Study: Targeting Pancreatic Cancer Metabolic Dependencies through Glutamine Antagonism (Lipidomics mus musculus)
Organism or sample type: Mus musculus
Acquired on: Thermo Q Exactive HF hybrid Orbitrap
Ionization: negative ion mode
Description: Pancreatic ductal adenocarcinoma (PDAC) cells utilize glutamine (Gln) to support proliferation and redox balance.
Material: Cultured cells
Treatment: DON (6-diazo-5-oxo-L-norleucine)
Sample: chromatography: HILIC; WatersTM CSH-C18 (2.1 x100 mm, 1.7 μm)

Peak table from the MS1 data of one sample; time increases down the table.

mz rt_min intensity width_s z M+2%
596.963 0.13 4.0e4 4 - -
430.977 0.13 3.9e4 4 - -
660.959 0.13 3.7e4 4 - -
826.945 0.13 3.3e4 4 - -
494.973 0.13 1.6e4 7 - -
365.233 0.13 6.8e3 6 - -
1665.959 0.15 5.8e4 6 1 -
1265.982 0.15 4.3e4 6 1 -
1765.952 0.15 3.5e4 7 1 -
1165.989 0.15 2.6e4 6 - -
379.109 0.15 1.9e4 7 - -
1865.945 0.15 1.6e4 7 1 -
427.001 0.15 7.3e3 10 - -
483.008 0.15 7.3e3 10 - -
394.995 0.15 7.2e3 11 - -
392.997 0.15 7.1e3 12 - -
463.002 0.15 7.0e3 8 - -
601.030 0.15 6.7e3 8 - -
378.110 0.15 6.2e3 6 - -
605.005 0.15 6.2e3 11 - -
377.273 0.18 4.5e4 47 1 -
435.007 0.18 1.1e4 10 - -
487.020 0.18 1.0e4 8 - -
485.004 0.18 9.3e3 8 - -
428.997 0.18 8.0e3 15 - -
515.014 0.18 7.7e3 8 - -
569.023 0.18 7.7e3 10 - -
432.992 0.18 7.5e3 11 - -
529.011 0.18 7.5e3 11 - -
547.021 0.18 7.4e3 8 - -
430.995 0.18 7.2e3 7 - -
587.014 0.18 7.0e3 10 - -
495.008 0.18 7.0e3 10 - -
581.023 0.18 6.9e3 10 - -
464.998 0.18 6.9e3 10 - -
555.008 0.18 6.9e3 10 - -
488.999 0.18 6.8e3 12 - -
501.036 0.18 6.8e3 10 - -
497.024 0.18 6.7e3 10 - -
497.004 0.18 6.4e3 13 - -
376.985 0.18 6.3e3 11 - -
579.027 0.18 6.3e3 8 - -
479.014 0.18 6.2e3 10 - -
565.048 0.18 6.1e3 10 - -
521.005 0.18 6.0e3 13 - -
421.011 0.18 6.0e3 11 - -
633.037 0.18 6.0e3 8 - -
507.007 0.18 6.0e3 16 - -
535.001 0.18 6.0e3 15 - -
449.004 0.18 6.0e3 15 - -
372.990 0.20 8.0e3 18 - -
547.001 0.20 6.5e3 13 - -
406.950 0.24 6.0e3 12 - -
367.151 0.29 6.3e3 16 - -
420.966 0.31 9.4e3 51 - -
698.912 0.33 6.4e3 8 - -
390.981 0.44 6.2e3 11 - -
362.123 0.46 3.5e4 4 - -
352.978 0.46 9.6e3 50 - -
593.162 0.48 1.0e4 5 1 -
366.994 0.51 8.4e3 47 - -
434.981 0.53 9.3e3 50 - -
426.982 0.68 1.2e4 50 - -
385.308 0.70 1.6e4 4 1 -
448.997 0.70 7.9e3 47 - -
596.895 0.77 6.1e3 8 - -
411.323 0.82 1.3e4 4 - -
412.967 0.90 6.4e3 50 - -
508.986 0.92 8.2e3 47 - -
350.936 0.92 7.6e3 46 - -
358.995 1.01 1.8e4 49 - -
473.283 1.01 1.7e4 5 - -
440.998 1.03 1.3e4 49 - -
359.184 1.06 6.5e3 24 1 -
587.031 1.10 1.2e4 8 - -
628.057 1.10 9.0e3 5 - -
352.774 1.12 1.8e4 4 - -
662.103 1.12 1.4e4 9 - -
778.021 1.12 9.8e3 7 - -
394.263 1.12 7.2e3 8 - -
565.048 1.14 6.3e4 8 1 -
606.075 1.14 4.2e4 7 1 -
698.080 1.14 2.9e4 7 1 32
720.062 1.14 2.2e4 7 1 -
411.109 1.14 2.1e4 5 - -
352.213 1.14 1.8e4 7 - -
411.008 1.14 1.3e4 5 - -
664.119 1.14 1.2e4 7 - -
497.189 1.14 1.1e4 5 - -
535.038 1.14 8.6e3 7 - -
376.044 1.14 7.7e3 9 - -
613.141 1.14 7.1e3 4 - -
558.065 1.14 6.0e3 7 - -
371.060 1.16 5.3e4 5 1 -
360.072 1.16 4.9e4 7 - -
540.054 1.16 3.5e4 7 1 -
838.004 1.16 3.4e4 12 - -
742.219 1.16 3.3e4 5 - -
371.105 1.16 1.9e4 5 - -
362.051 1.16 1.9e4 5 - -
362.103 1.16 1.8e4 5 - -
410.157 1.16 1.4e4 5 - -
408.163 1.16 1.4e4 5 - -
576.031 1.16 1.3e4 7 - -
399.100 1.16 1.2e4 5 - -
394.162 1.16 1.0e4 5 - -
785.005 1.16 8.9e3 6 - -
359.158 1.16 7.6e3 5 - -
467.945 1.19 5.4e4 5 - -
379.083 1.19 4.0e4 4 - -
465.948 1.19 3.9e4 5 - -
409.987 1.19 3.8e4 5 - -
469.942 1.19 2.6e4 7 - -
379.101 1.19 1.7e4 4 - -
698.912 1.19 7.7e3 25 - -
525.904 1.21 3.2e4 5 - -
386.017 1.21 2.8e4 4 - -
583.863 1.21 1.8e4 5 - -
395.125 1.21 6.7e3 58 - -
380.083 1.23 2.1e4 4 - -
416.953 1.25 5.2e4 4 - -
580.959 1.25 4.9e4 4 - -
498.957 1.25 4.9e4 4 - -
514.931 1.25 2.2e4 8 - -
392.292 1.27 6.2e4 6 - -
580.059 1.27 6.0e4 5 - -
553.011 1.27 5.9e4 5 - -
662.062 1.27 5.5e4 5 - -
512.972 1.27 5.3e4 4 - -
566.043 1.27 4.6e4 5 - -
635.014 1.27 4.6e4 6 - -
432.048 1.27 4.3e4 5 - -
528.045 1.27 3.2e4 7 - -
648.046 1.27 3.2e4 5 - -
554.988 1.27 3.1e4 9 - -
500.998 1.27 2.9e4 7 - -
650.989 1.27 2.9e4 5 - -
418.995 1.27 2.9e4 7 - -
732.992 1.27 2.7e4 5 - -
678.036 1.27 2.7e4 5 - -
568.985 1.27 2.6e4 6 - -
583.001 1.27 2.5e4 7 - -
500.035 1.27 2.5e4 7 - -
464.052 1.27 2.5e4 5 - -
524.980 1.27 2.2e4 7 - -
486.983 1.27 1.9e4 7 - -
582.038 1.27 1.7e4 7 - -
606.984 1.27 1.7e4 7 - -
472.966 1.27 1.7e4 7 - -
418.032 1.27 1.7e4 6 - -
703.001 1.27 1.6e4 7 - -
374.990 1.27 1.6e4 11 - -
404.015 1.27 1.4e4 16 - -
636.973 1.27 1.4e4 10 - -
704.960 1.27 1.3e4 9 - -
822.983 1.30 6.6e4 7 - -
732.971 1.30 6.4e4 6 - -
904.986 1.30 6.1e4 6 - -
868.946 1.30 5.8e4 6 - -
486.961 1.30 5.7e4 6 - -
919.001 1.30 5.7e4 6 - -
920.959 1.30 5.5e4 6 - -
922.918 1.30 5.5e4 7 - -
1002.962 1.30 5.3e4 6 - -
854.931 1.30 5.0e4 7 - -
472.945 1.30 4.9e4 6 - -
808.967 1.30 4.9e4 7 - -
360.953 1.30 4.5e4 9 - -
882.961 1.30 4.5e4 6 - -
988.947 1.30 3.9e4 6 - -
936.934 1.30 3.5e4 5 - -
404.958 1.30 3.3e4 6 - -
986.988 1.30 3.1e4 6 - -
458.930 1.30 2.5e4 7 - -
1004.921 1.30 2.4e4 6 - -
505.375 1.30 2.4e4 8 - -
1056.935 1.30 2.2e4 6 - -
870.905 1.30 2.1e4 6 - -
972.973 1.30 2.0e4 7 - -
884.920 1.30 2.0e4 6 - -
359.184 1.30 1.9e4 7 - -
463.328 1.30 1.7e4 10 - -
358.151 1.30 1.5e4 8 - -
718.976 1.30 1.5e4 7 - -
433.335 1.30 1.4e4 11 - -
880.940 1.30 9.9e3 7 - -
726.964 1.33 6.5e4 9 1 -
690.924 1.33 6.4e4 9 - -
772.927 1.33 6.1e4 7 - -
758.912 1.33 5.1e4 7 - -
608.921 1.33 5.0e4 7 - -
892.929 1.33 5.0e4 7 - -
840.915 1.33 4.9e4 7 - -
540.933 1.33 4.8e4 9 - -
908.902 1.33 4.0e4 7 - -
890.970 1.33 3.9e4 7 - -
974.931 1.33 3.0e4 6 - -
876.955 1.33 2.7e4 9 - -
990.905 1.33 2.0e4 6 - -
958.957 1.33 2.0e4 7 - -
